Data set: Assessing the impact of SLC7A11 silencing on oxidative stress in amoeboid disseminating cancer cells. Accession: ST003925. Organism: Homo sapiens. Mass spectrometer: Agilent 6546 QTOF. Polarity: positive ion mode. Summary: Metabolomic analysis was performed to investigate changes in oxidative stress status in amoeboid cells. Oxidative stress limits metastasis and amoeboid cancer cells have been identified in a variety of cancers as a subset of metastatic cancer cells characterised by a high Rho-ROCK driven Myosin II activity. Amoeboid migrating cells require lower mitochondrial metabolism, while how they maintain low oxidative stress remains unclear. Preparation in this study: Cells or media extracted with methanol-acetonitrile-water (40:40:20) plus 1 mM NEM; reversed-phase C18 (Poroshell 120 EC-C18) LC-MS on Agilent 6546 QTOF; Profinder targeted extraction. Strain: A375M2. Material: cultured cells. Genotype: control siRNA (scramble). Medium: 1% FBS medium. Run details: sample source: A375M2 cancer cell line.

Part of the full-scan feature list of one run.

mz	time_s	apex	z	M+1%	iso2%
504.374	1000	1.3e4	1	30	-
489.301	1000	1.1e4	1	35	-
169.121	1000	9.7e3	-	-	-
440.859	1000	5.4e3	-	-	-
197.116	1001	5.3e3	-	-	-
201.101	1002	5.2e3	-	-	-
447.124	1003	1.1e4	-	-	-
769.300	1003	1.1e4	1	54	18
270.277	1004	1.5e4	1	19	-
429.076	1004	7.0e3	1	39	-
451.059	1004	6.6e3	-	-	-
226.252	1004	5.7e3	-	-	-
268.273	1004	5.3e3	-	-	-
114.091	1005	7.1e3	-	-	-
539.394	1005	6.2e3	-	-	-
898.317	1005	5.6e3	1	79	-
372.364	1005	5.6e3	-	-	-
388.093	1005	5.1e3	-	-	-
348.325	1006	7.7e3	-	-	-
104.106	1007	1.0e4	-	-	-
299.182	1007	9.0e3	-	-	-
217.103	1007	5.6e3	-	-	-
569.361	1008	1.5e4	1	39	26
519.253	1008	9.2e3	1	42	-
335.218	1008	6.4e3	-	-	-
245.077	1009	8.6e3	-	-	-
316.319	1010	2.3e4	1	27	-
149.022	1010	9.7e3	-	-	-
413.278	1010	8.0e3	-	-	-
370.349	1010	6.3e3	-	-	-
547.352	1010	6.2e3	-	-	-
524.368	1011	1.7e4	-	-	-
282.278	1011	1.5e4	1	22	-
369.346	1011	1.4e4	-	-	-
350.985	1011	8.2e3	-	-	-
346.309	1011	7.9e3	-	-	-
445.182	1011	7.8e3	-	-	-
619.197	1011	7.3e3	1	35	-
348.988	1011	7.1e3	-	-	-
300.289	1011	6.2e3	-	-	-
383.181	1011	5.5e3	-	-	-
419.157	1012	2.1e4	1	30	-
395.160	1012	6.9e3	-	-	-
293.172	1012	6.7e3	-	-	-
643.342	1013	8.6e3	-	-	-
228.267	1013	8.6e3	-	-	-
293.068	1013	7.7e3	-	-	-
546.350	1014	1.4e4	-	-	-
525.371	1014	6.9e3	-	-	-
232.111	1015	1.2e4	-	-	-
339.690	1015	1.1e4	-	-	-
339.788	1015	9.5e3	1	37	-
339.713	1015	8.4e3	3	53	-
339.245	1015	7.8e3	-	-	-
339.828	1015	7.5e3	-	-	-
671.493	1015	5.4e3	-	-	-
342.371	1016	1.6e4	1	30	-
339.665	1016	1.2e4	3	40	-
226.261	1016	1.1e4	-	-	-
339.735	1016	9.1e3	3	43	-
339.823	1016	8.8e3	3	79	-
339.780	1016	8.3e3	3	44	-
339.760	1016	7.3e3	-	-	-
340.580	1016	7.2e3	3	70	-
340.625	1016	6.4e3	2	52	-
340.605	1016	5.9e3	-	-	-
339.851	1016	5.8e3	-	-	-
340.693	1016	5.6e3	3	51	-
515.280	1017	2.2e4	1	32	-
290.283	1017	1.9e4	1	29	-
341.437	1017	1.9e4	-	-	-
339.600	1017	1.5e4	2	39	-
713.639	1017	1.5e4	1	55	52
339.622	1017	1.4e4	-	-	-
339.921	1017	9.3e3	3	71	-
126.091	1017	7.1e3	-	-	-
340.131	1017	6.4e3	-	-	-
339.892	1017	6.4e3	-	-	-
339.725	1017	6.1e3	-	-	-
339.988	1017	5.8e3	-	-	-
339.577	1018	1.9e4	2	31	-
256.262	1018	1.8e4	-	-	-
361.317	1018	1.6e4	1	27	-
339.644	1018	1.4e4	2	31	-
268.298	1018	1.1e4	-	-	-
310.309	1018	9.9e3	-	-	-
252.267	1018	9.8e3	-	-	-
224.236	1018	9.4e3	-	-	-
339.874	1018	8.1e3	-	-	-
339.868	1018	7.3e3	-	-	-
339.963	1018	7.1e3	-	-	-
340.008	1018	7.0e3	-	-	-
127.122	1018	5.9e3	-	-	-
339.908	1018	5.3e3	-	-	-
339.804	1019	7.7e3	-	-	-
340.057	1019	7.2e3	-	-	-
340.266	1019	7.2e3	-	-	-
339.943	1019	6.7e3	-	-	-
339.902	1019	6.7e3	-	-	-
340.160	1019	6.6e3	-	-	-
340.108	1019	6.0e3	-	-	-
340.014	1019	5.9e3	-	-	-
340.191	1019	5.8e3	-	-	-
224.905	1019	5.2e3	-	-	-
339.772	1020	5.8e3	-	-	-
369.186	1021	1.2e4	1	27	-
587.300	1022	8.5e3	1	34	-
547.353	1022	5.8e3	-	-	-
466.398	1023	1.9e4	1	30	-
519.173	1023	7.1e3	-	-	-
403.197	1023	6.8e3	-	-	-
209.152	1023	6.1e3	-	-	-
365.312	1024	1.3e4	-	-	-
277.176	1024	8.7e3	-	-	-
298.309	1024	8.4e3	1	25	-
343.329	1024	7.0e3	-	-	-
316.320	1024	6.1e3	-	-	-
511.248	1024	5.3e3	1	49	-
449.146	1025	2.0e4	1	38	-
371.325	1025	1.4e4	1	32	-
456.197	1025	9.5e3	-	-	-
490.359	1025	9.0e3	-	-	-
393.306	1025	8.5e3	1	37	-
253.262	1025	5.3e3	-	-	-
372.309	1026	6.7e3	-	-	-
309.090	1026	6.1e3	-	-	-
338.260	1027	6.1e3	-	-	-
305.282	1027	5.9e3	-	-	-
515.354	1028	7.0e3	1	31	-
513.264	1029	1.0e4	1	32	-
380.254	1030	6.3e3	-	-	-
258.278	1031	2.5e4	1	17	-
898.318	1031	5.3e3	1	55	-
319.056	1032	2.0e4	1	15	21
487.358	1032	5.5e3	-	-	-
426.367	1035	1.6e4	1	32	-
315.155	1035	1.2e4	1	30	-
265.178	1035	7.4e3	-	-	-
507.196	1036	1.2e4	1	36	-
551.176	1036	7.3e3	-	-	-
467.188	1036	5.9e3	-	-	-
256.299	1037	1.1e4	-	-	-
448.348	1037	5.1e3	-	-	-
474.257	1038	2.7e4	1	31	-
460.266	1038	1.2e4	1	42	-
119.085	1038	9.7e3	-	-	-
264.897	1038	9.6e3	-	-	-
412.352	1038	9.3e3	-	-	-
432.236	1038	5.9e3	-	-	-
867.366	1038	5.4e3	-	-	-
281.136	1038	5.2e3	-	-	-
323.182	1039	5.6e3	-	-	-
827.464	1039	5.1e3	1	52	-
285.106	1040	7.6e3	-	-	-
242.915	1041	1.3e4	-	-	-
293.293	1041	8.1e3	-	-	-
359.144	1042	2.8e4	1	27	-
617.245	1042	2.4e4	1	45	15
391.327	1042	9.1e3	-	-	-
305.171	1042	8.7e3	-	-	-
434.334	1043	1.9e4	1	39	-
105.953	1043	7.3e3	-	-	-
439.228	1043	7.1e3	-	-	-
225.147	1043	7.1e3	-	-	-
782.578	1043	5.3e3	-	-	-
327.176	1044	1.2e4	-	-	-
429.186	1044	9.9e3	-	-	-
220.205	1044	5.7e3	-	-	-
329.134	1045	2.4e4	1	20	-
475.322	1045	1.1e4	-	-	-
256.262	1045	1.1e4	1	26	-
569.382	1045	5.3e3	-	-	-
103.955	1046	1.3e4	-	-	-
335.100	1046	5.4e3	-	-	-
409.341	1047	1.4e4	-	-	-
113.059	1048	1.7e4	-	-	-
256.299	1048	7.4e3	-	-	-
251.125	1048	6.7e3	-	-	-
433.340	1049	1.7e4	-	-	-
393.150	1049	1.3e4	1	24	-
339.153	1049	1.1e4	1	28	-
286.879	1049	6.9e3	-	-	-
295.188	1049	5.9e3	-	-	-
339.119	1050	2.8e4	1	19	12
195.100	1050	1.8e4	-	-	-
210.120	1050	9.1e3	-	-	-
504.340	1050	8.9e3	-	-	-
324.187	1050	8.8e3	-	-	-
329.229	1050	7.8e3	-	-	-
105.069	1050	7.2e3	-	-	-
117.069	1050	6.8e3	-	-	-
191.106	1050	6.2e3	-	-	-
331.168	1050	5.5e3	-	-	-
167.106	1051	1.5e4	-	-	-
325.162	1051	7.4e3	-	-	-
448.216	1051	7.2e3	-	-	-
371.275	1051	5.2e3	-	-	-
468.306	1052	1.8e4	1	30	-
359.145	1052	1.7e4	-	-	-
104.106	1052	1.6e4	-	-	-
